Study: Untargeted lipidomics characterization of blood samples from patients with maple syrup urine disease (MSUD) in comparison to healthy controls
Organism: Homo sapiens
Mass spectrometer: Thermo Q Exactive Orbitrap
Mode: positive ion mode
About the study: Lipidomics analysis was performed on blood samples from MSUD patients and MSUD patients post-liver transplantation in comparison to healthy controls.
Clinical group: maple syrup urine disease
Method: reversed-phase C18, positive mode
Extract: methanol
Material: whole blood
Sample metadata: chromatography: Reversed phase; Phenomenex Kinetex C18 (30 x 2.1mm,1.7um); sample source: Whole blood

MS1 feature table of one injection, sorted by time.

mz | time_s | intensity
377.229 | 109 | 2.1e4
508.339 | 111 | 1.5e5
846.548 | 111 | 1.1e5
408.368 | 111 | 1.1e5
354.336 | 111 | 7.8e4
664.454 | 111 | 7.8e4
412.389 | 111 | 6.7e4
327.227 | 111 | 6.5e4
904.553 | 111 | 6.5e4
612.520 | 111 | 5.7e4
758.221 | 111 | 5.1e4
642.513 | 111 | 4.7e4
297.290 | 111 | 4.4e4
884.527 | 111 | 4.1e4
686.202 | 111 | 4.0e4
570.422 | 111 | 3.5e4
391.341 | 111 | 3.3e4
592.434 | 111 | 3.0e4
413.323 | 111 | 2.8e4
518.405 | 111 | 2.6e4
846.510 | 111 | 2.6e4
353.341 | 111 | 2.4e4
244.154 | 111 | 2.4e4
472.399 | 111 | 2.3e4
301.237 | 111 | 2.1e4
806.553 | 112 | 1.8e5
804.501 | 112 | 7.3e4
886.543 | 112 | 6.6e4
598.488 | 112 | 6.5e4
316.321 | 112 | 5.0e4
548.408 | 112 | 4.3e4
595.493 | 112 | 4.0e4
1034.755 | 112 | 3.9e4
364.342 | 112 | 3.5e4
370.368 | 112 | 2.9e4
577.482 | 112 | 2.2e4
420.404 | 112 | 1.9e4
1056.295 | 112 | 1.9e4
253.180 | 112 | 1.7e4
172.115 | 113 | 2.1e5
